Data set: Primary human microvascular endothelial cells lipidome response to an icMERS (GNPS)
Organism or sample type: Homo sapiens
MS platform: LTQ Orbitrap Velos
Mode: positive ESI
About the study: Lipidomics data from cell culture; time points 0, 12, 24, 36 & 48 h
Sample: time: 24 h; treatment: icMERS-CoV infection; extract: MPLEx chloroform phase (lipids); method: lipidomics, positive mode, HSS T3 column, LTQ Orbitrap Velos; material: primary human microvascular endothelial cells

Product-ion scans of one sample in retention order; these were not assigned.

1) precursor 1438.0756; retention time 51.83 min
    706.5900;93
    707.5695;10
    720.5942;13
    732.5967;100
    733.5774;9
    746.6387;14
    889.6304;5
    915.6508;6
    1379.0819;5

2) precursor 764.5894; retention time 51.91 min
    184.0674;40
    578.6285;4
    579.5622;41
    623.5205;50
    706.5493;100

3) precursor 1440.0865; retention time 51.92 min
    706.6016;85
    707.5337;92
    708.4972;21
    720.5654;12
    721.5599;13
    732.6818;93
    733.5680;100
    734.4966;24
    746.5981;11
    747.5687;16
    889.6658;5
    890.6396;6
    916.6393;7
    1380.0374;6

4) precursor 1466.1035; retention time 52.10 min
    732.6171;61
    733.5952;100
    734.5504;55
    746.5743;8
    747.5873;14
    748.5814;8
    916.6010;5
    1406.9258;6

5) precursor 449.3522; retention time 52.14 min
    99.1144;14
    109.1492;6
    123.0837;8
    141.1416;51
    151.1703;6
    165.1622;6
    289.2494;23
    290.2004;44
    291.1765;50
    308.2405;14
    309.2588;22
    391.4079;15
    413.4931;19
    431.4269;100

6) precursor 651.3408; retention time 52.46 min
    277.3005;9
    295.3180;73
    322.0230;37
    595.3359;8
    633.7157;30
    634.3804;100

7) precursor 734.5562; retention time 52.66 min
    184.0948;100
    185.0585;27
    186.0662;11

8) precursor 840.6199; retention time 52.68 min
    95.0848;9
    119.0849;4
    131.0858;4
    184.0727;100
    203.1795;4
    341.3040;12
    655.5615;80
    840.6194;13

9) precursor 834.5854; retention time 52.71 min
    184.0498;100
    185.0227;24
    186.0399;8
    227.1934;14
    309.2443;22
    649.5394;17
    747.6003;9

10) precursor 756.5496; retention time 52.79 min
    184.0662;100
    572.5054;5
    573.5336;8
    696.5840;35
    697.5328;49

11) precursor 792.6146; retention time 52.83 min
    184.0645;26
    605.6431;13
    606.6514;17
    607.6208;100
    651.6035;6
    733.6445;6
    734.6593;13

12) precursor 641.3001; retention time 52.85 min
    267.2418;49
    339.9807;20
    624.1440;100

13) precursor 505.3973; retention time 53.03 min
    137.1593;4
    379.2858;4
    407.3914;4
    447.3993;10
    449.4110;26
    459.5509;9
    463.5413;5
    469.4777;8
    473.5220;5
    487.5009;100
    488.3981;14

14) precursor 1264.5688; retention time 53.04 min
    307.2617;28
    308.3790;45
    309.2650;68
    310.2922;33
    311.3218;21
    574.7391;15
    782.6225;100
    783.7738;45
    876.9018;14
    899.6730;14
    982.8869;15
    1245.8590;23
    1247.3278;32
    1248.0225;15

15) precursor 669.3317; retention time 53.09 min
    255.2991;57
    295.1850;65
    340.0807;16
    526.5208;12
    544.5414;82
    545.5640;79
    595.6315;10
    611.6957;8
    613.2814;25
    625.6280;8
    649.7511;12
    650.8033;33
    651.7678;100
    652.4630;67

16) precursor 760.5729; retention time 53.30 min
    184.0928;100
    185.0626;29
    186.0592;11

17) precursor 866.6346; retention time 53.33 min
    184.0861;46
    297.3266;6
    525.6774;6
    681.6335;100
    734.8194;9
    735.7714;13
    806.6699;5
    808.7217;63
    848.9084;5
    849.7365;7

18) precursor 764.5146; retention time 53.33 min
    95.0850;4
    184.0728;100
    227.2000;49
    255.2313;20
    283.2624;52
    623.5018;34

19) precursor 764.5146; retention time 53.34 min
    184.0697;7
    227.1917;8
    283.2970;13
    579.6074;11
    623.5765;100

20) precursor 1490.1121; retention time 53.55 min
    732.5444;91
    746.5593;13
    758.5626;100
    772.5938;14
    915.6018;5
    941.6036;6
    1431.0034;5

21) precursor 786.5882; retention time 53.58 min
    184.0717;100
    185.0336;22
    186.0335;11

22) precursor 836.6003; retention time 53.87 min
    184.0575;46
    185.0545;11
    651.5363;100

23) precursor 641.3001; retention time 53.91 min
    267.2748;53
    339.9978;21
    623.0535;10
    624.2843;100

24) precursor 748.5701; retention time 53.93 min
    184.0360;100
    185.0719;25
    186.0220;11
    359.2232;12
    361.2682;7
    362.2610;9
    364.2198;4
    388.2529;37
    390.2539;68
    563.5480;9
    607.5691;7
    624.6154;4
    730.5591;20

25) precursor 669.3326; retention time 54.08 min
    277.3122;12
    295.2398;45
    340.0202;19
    552.5833;10
    571.4611;9
    595.3434;5
    611.6502;5
    612.7590;16
    613.5537;49
    623.5990;5
    633.5826;13
    650.7770;33
    651.5848;68
    652.3439;100

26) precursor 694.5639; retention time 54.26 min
    184.0728;100
    185.0763;27
    186.0770;13
    694.5599;4

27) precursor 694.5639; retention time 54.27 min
    184.0627;100
    185.0578;33
    186.0309;14

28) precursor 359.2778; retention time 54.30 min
    109.1447;33
    121.1210;24
    133.1622;22
    134.9545;97
    159.1480;25
    187.1525;22
    199.1639;33
    201.1757;75
    247.2006;76
    251.2425;79
    267.2665;62
    276.1414;20
    303.1486;76
    341.3087;100

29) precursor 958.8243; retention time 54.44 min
    307.3677;90
    308.2815;71
    514.9394;28
    605.6380;32
    611.5532;30
    613.8866;28
    648.0682;48
    815.6935;27
    857.6672;32
    897.9676;47
    923.9043;34
    928.8698;65
    940.7727;100
    941.6870;58

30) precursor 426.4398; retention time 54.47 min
    102.0906;25
    178.9995;65
    194.9956;73
    210.9899;48
    247.0627;70
    261.0789;43
    263.0584;78
    265.0720;67
    279.0904;38
    300.3260;58
    329.1333;28
    347.1548;32
    396.4183;100
    408.4220;65
